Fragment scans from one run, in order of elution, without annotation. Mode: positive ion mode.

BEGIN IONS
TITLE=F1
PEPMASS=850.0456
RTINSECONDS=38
808.0022 100
675.9879 15
641.7503 17
563.9781 17
523.9329 17
337.9462 18
329.0126 24
319.9280 19
267.9904 16
175.9953 15
END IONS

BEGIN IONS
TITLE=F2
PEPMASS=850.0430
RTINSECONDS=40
808.9986 41
807.9961 100
807.8244 27
675.9761 18
546.9357 16
543.9677 28
543.9408 18
355.0126 16
235.9702 16
173.9995 17
END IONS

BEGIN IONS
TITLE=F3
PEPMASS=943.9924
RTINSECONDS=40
943.9998 100
941.9506 30
701.6228 31
587.8046 40
571.1034 32
507.4990 37
473.7347 44
374.8657 29
223.0898 34
194.9801 29
END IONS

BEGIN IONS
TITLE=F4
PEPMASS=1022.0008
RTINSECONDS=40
945.2336 21
945.1357 26
944.9863 37
943.9989 100
888.5827 21
756.8105 20
681.8414 23
419.8179 31
351.0412 18
101.0020 21
END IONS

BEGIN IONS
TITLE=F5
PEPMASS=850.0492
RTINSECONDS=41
809.0068 17
808.0031 100
807.6516 9
806.5691 10
806.5069 10
675.9736 24
411.9600 12
236.9592 9
234.9837 10
184.9491 10
END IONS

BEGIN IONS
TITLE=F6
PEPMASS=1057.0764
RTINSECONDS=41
945.0148 62
943.9878 100
908.9653 19
883.2215 25
830.8228 23
810.4741 27
529.0704 20
360.8075 22
136.0843 30
132.1154 33
END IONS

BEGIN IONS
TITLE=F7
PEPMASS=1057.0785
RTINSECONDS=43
1013.0018 24
945.0007 49
944.9557 29
943.9967 100
882.9793 29
830.9608 22
789.9638 23
637.8034 23
450.1577 26
107.9670 26
END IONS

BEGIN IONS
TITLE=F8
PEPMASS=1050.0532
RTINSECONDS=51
1023.9388 22
1006.9099 25
1005.8933 23
1001.9141 25
956.5261 23
844.9778 26
677.9955 25
485.2137 33
368.7482 27
129.0524 100
END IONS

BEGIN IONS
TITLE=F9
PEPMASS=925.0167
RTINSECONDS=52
923.0104 35
922.0081 100
790.9921 3
789.9885 13
678.9742 4
677.9743 7
565.9598 6
545.9538 3
453.9517 3
321.9360 3
END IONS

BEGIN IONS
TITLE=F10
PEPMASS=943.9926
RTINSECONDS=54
943.9886 100
669.7192 26
603.6118 28
452.0051 25
424.4635 36
317.0014 26
299.8752 23
274.8698 24
274.1476 28
210.0572 24
END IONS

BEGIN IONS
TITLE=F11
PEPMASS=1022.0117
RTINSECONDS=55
944.9813 40
943.9973 100
600.8423 23
564.0717 22
558.4935 20
528.5123 23
528.4803 30
512.7001 24
292.8513 19
180.9916 22
END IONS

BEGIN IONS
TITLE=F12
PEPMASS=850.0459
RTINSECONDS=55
809.0016 38
808.0021 100
643.8495 14
543.9675 14
479.5445 18
460.9990 13
451.9501 14
359.9462 15
328.9621 13
176.0006 17
END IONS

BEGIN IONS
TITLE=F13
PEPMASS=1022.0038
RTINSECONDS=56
945.0231 50
944.9648 32
944.0081 100
899.0319 23
882.9794 26
829.6934 23
564.2371 23
555.4825 32
519.4824 32
316.9092 21
END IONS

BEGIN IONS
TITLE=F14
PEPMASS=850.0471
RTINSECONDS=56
809.0101 17
807.9982 100
675.9824 21
675.9492 29
583.9941 18
390.0060 17
281.0249 17
242.8468 17
225.7734 17
175.9953 19
END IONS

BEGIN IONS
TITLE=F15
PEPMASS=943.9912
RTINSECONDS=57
943.9947 100
923.0188 18
782.9811 20
686.9860 21
645.7649 18
586.6279 18
442.4986 30
404.4845 27
375.8182 28
149.9520 21
END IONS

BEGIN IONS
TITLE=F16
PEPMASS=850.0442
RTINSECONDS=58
809.0128 23
808.0061 100
693.9804 17
675.9815 21
675.9678 18
656.1494 15
563.9789 18
452.0177 15
339.9322 14
92.0352 15
END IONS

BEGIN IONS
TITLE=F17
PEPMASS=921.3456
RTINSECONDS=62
790.9942 20
789.9919 100
678.9637 20
677.9764 70
566.9610 19
565.9650 34
545.9522 16
453.9443 21
433.9417 15
321.9260 10
END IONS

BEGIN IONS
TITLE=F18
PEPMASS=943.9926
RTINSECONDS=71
943.9913 100
941.4929 41
940.0339 23
606.7502 25
567.2012 22
507.9208 20
442.4799 35
354.3606 22
329.9700 21
196.1408 25
END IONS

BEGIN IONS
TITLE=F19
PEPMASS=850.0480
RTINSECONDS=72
808.9786 16
807.9988 100
807.8418 15
675.9774 16
543.9608 24
465.1749 14
460.9819 16
453.9299 19
299.9304 16
273.9796 14
END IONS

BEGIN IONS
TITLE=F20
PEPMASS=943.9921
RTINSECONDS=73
943.9978 100
937.6920 29
886.9345 28
742.6581 25
598.3276 25
509.8873 25
498.4914 28
409.8702 33
249.9228 27
210.9755 31
END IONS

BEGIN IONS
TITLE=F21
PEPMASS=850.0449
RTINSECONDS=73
809.0092 26
807.9968 100
688.7819 26
675.9686 35
563.9703 19
538.9222 19
391.9344 17
291.0285 20
210.9177 23
141.0273 23
END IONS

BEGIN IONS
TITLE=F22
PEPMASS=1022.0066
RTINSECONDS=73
989.0354 30
945.0042 46
943.9997 100
943.9669 95
868.7308 26
642.1336 29
637.1100 27
559.0204 27
520.4808 28
185.0385 34
END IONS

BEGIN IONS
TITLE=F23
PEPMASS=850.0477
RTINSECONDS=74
809.0052 64
807.9995 100
807.5361 27
695.9667 23
675.9760 46
563.9664 28
456.9396 19
431.9421 18
389.0003 22
104.1242 26
END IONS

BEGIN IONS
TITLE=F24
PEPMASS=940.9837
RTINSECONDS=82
902.0082 72
848.9049 70
677.9747 78
665.1115 93
639.9308 63
498.4909 100
489.4581 96
421.1033 85
377.4557 80
341.2212 72
END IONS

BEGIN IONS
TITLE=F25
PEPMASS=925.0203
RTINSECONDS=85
923.0131 37
922.0106 100
790.9936 4
789.9851 13
677.9736 7
657.9811 2
565.9625 7
545.9548 3
433.9469 3
341.9314 3
END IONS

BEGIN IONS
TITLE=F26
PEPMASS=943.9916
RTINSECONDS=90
943.9982 100
901.9939 31
845.3195 20
779.3206 28
658.9665 21
596.1434 20
499.0067 22
464.8528 19
419.2513 21
217.0695 20
END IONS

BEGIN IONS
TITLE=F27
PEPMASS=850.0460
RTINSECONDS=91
808.9967 37
807.9988 100
708.4401 23
693.9870 26
675.9851 25
655.9565 22
583.9725 30
274.9488 22
256.9598 20
164.9677 20
END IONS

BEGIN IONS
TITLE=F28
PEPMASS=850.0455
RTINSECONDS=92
808.9985 23
807.9999 100
696.0216 19
693.9811 18
675.9969 31
655.9606 20
563.9708 23
483.9784 18
227.9286 20
182.9676 18
END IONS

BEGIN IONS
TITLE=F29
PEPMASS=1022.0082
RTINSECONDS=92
1012.9254 14
944.9866 22
943.9887 100
765.7838 15
677.9957 16
656.6591 15
563.0839 17
528.5120 15
511.1552 16
171.0663 16
END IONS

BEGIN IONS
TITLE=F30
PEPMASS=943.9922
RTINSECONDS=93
943.9835 100
821.2126 21
621.5765 20
607.9662 19
480.4773 20
451.4971 20
404.8606 21
379.4537 24
226.9351 19
107.9690 19
END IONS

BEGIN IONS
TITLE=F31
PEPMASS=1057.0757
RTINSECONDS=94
946.8373 32
945.3864 31
945.0172 29
943.9838 100
562.2198 30
136.0737 69
134.0555 27
124.8316 48
110.9341 36
84.0534 34
END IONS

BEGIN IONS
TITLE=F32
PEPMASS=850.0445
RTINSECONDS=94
810.0176 21
808.9570 21
808.0020 100
675.9881 19
635.9295 14
458.0377 16
344.9373 16
319.9243 22
276.9722 15
246.9236 13
END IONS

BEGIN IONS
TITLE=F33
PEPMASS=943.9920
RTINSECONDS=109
943.9998 100
801.5797 12
713.9121 14
645.7543 12
574.7285 14
498.4900 20
480.4904 17
381.4568 11
323.2221 11
136.0725 11
END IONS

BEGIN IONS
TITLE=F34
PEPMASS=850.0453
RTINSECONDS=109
808.9992 42
808.0811 33
808.0009 100
563.9707 24
319.9329 20
254.9678 18
247.9348 22
238.0015 19
221.9615 17
212.9167 27
END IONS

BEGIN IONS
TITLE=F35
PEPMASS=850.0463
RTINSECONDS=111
809.0802 19
808.1917 19
807.9971 100
676.9800 19
551.9833 21
543.9532 25
290.9433 19
236.9586 19
224.2863 22
95.0068 20
END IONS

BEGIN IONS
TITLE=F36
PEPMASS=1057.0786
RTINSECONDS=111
946.9717 24
944.9871 17
944.1421 19
944.0891 28
943.9944 86
744.0953 21
663.5724 17
662.1735 21
302.8809 25
136.0726 100
END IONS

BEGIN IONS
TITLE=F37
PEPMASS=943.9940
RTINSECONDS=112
943.9932 100
904.0209 23
901.9970 30
574.7284 18
543.9790 32
518.0085 24
498.4597 23
451.4885 30
446.8569 18
436.9911 21
END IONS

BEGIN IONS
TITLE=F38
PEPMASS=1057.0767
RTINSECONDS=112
1021.9524 25
944.9971 32
943.9841 100
789.9686 25
715.9608 27
560.8377 25
557.2236 24
139.0487 24
136.0894 35
136.0734 88
END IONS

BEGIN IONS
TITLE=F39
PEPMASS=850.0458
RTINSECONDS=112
809.0035 28
808.0013 100
807.0321 26
675.9783 48
632.0004 23
583.9769 22
563.9762 24
479.5396 30
299.9163 27
246.9204 20
END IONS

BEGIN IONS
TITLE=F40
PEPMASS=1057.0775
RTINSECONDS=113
944.9940 22
943.9876 100
824.8323 19
778.7590 15
686.7402 16
580.5020 20
357.8306 18
236.9556 16
136.0719 19
134.9996 16
END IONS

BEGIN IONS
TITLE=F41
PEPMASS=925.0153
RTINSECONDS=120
923.0126 36
922.0101 100
790.9907 4
789.9879 14
678.9592 4
677.9735 9
657.9492 3
565.9616 5
453.9453 5
321.9245 4
END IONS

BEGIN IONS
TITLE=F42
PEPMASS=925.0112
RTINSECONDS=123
923.0093 26
922.0098 100
791.0085 4
789.9868 13
677.9774 8
566.9502 3
565.9636 6
453.9463 3
431.9423 3
321.9293 3
END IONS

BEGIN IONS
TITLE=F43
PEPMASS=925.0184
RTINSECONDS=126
923.0116 31
922.0104 100
790.9974 5
789.9955 15
678.9647 2
677.9761 10
566.9481 2
565.9672 6
433.9404 3
431.9518 2
END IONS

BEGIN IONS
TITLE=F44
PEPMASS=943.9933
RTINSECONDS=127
943.9925 100
820.7049 18
733.7241 18
657.9652 22
639.9712 21
626.8873 20
585.3604 18
470.5040 18
387.0398 20
368.4501 22
END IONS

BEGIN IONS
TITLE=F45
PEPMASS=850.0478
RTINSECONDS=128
809.0016 29
807.9951 100
693.9687 20
675.9901 26
655.9719 20
523.9416 20
460.9900 21
410.8456 20
185.9518 21
171.0246 22
END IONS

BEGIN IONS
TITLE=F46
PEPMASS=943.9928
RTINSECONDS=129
943.9841 100
780.3542 18
688.1652 20
652.7225 21
606.7498 21
553.7853 20
545.9679 21
489.4934 22
467.9604 19
404.4923 23
END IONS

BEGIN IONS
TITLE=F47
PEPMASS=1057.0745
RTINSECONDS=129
944.9926 25
943.9906 100
730.1919 15
675.9605 14
603.7629 19
602.1208 16
562.7249 15
547.9276 16
136.0731 51
55.9203 16
END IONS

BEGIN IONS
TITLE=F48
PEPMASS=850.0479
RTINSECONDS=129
809.0095 37
808.0021 100
675.9820 33
563.9548 20
508.5890 17
469.1495 16
348.9671 17
320.9896 20
194.0030 15
176.9863 16
END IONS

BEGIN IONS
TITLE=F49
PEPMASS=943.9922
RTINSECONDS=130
943.9929 100
815.1498 13
738.1249 13
719.8223 12
658.3638 13
546.8287 12
498.9890 14
498.4601 14
491.1286 14
455.1798 13
END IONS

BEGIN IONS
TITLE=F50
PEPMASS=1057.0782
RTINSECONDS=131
945.0090 22
943.9836 98
888.7014 17
723.7043 16
523.9464 16
137.0797 18
136.0756 100
129.9125 17
114.1035 20
113.8756 22
END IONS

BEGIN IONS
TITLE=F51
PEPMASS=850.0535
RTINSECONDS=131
808.0004 100
806.9988 13
676.7164 14
675.9715 13
322.9718 17
320.9113 14
276.9690 13
245.9364 15
226.8003 13
217.9589 15
END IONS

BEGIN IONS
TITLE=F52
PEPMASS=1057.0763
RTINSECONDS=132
946.9692 31
945.0023 31
943.9896 100
806.3542 30
734.8408 21
733.1207 22
382.4605 22
139.0136 26
137.0750 21
136.0746 77
END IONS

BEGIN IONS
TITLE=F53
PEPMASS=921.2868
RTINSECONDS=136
790.9761 12
789.9885 100
678.9671 16
677.9722 60
566.9456 13
565.9599 35
545.9504 13
453.9429 17
433.9433 14
321.9261 14
END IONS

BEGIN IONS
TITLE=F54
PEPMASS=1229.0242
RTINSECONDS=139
1229.0215 100
1005.2363 57
943.9986 41
924.8265 58
770.0409 38
710.4857 38
629.9304 38
399.2413 40
309.1618 51
136.0724 57
END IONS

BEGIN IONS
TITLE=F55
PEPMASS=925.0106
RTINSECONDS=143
923.0101 37
922.0107 100
790.9904 5
789.9860 12
678.9737 2
677.9748 9
566.9609 3
565.9651 7
453.9495 3
321.9300 4
END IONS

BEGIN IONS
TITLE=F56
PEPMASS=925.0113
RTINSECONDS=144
923.0108 32
922.0110 100
789.9921 11
678.9726 3
677.9781 7
565.9636 4
545.9482 3
453.9472 3
433.9440 3
321.9297 4
END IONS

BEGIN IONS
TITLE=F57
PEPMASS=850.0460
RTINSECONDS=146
850.0359 18
809.0032 48
808.0010 100
697.0064 20
669.1057 21
525.9982 20
518.9829 18
431.9547 18
328.9689 21
304.9906 18
END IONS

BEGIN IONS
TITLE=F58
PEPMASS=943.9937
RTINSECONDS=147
943.9839 100
849.0442 22
791.0096 21
632.7814 21
621.8841 19
492.2184 18
489.4801 24
455.3962 34
451.9793 18
442.4746 22
END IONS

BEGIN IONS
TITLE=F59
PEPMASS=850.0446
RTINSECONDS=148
809.0084 70
807.9913 100
675.9863 27
509.8105 23
431.9406 24
374.8887 21
336.2066 20
329.6806 27
177.0000 24
175.9873 24
END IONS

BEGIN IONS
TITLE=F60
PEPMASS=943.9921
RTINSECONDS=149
943.9927 100
869.7748 26
860.6537 27
838.2916 28
708.5937 24
624.1496 21
508.0146 24
492.4438 21
451.5099 25
307.1636 22
END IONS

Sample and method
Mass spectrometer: maXis
Preparation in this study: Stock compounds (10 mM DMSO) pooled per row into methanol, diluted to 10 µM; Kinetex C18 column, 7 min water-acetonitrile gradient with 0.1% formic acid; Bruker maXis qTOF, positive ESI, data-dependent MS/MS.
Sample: run type: standard; extract: methanol; dose: 10 µM
Dataset: NIH Pharmacologically Active Library
Repository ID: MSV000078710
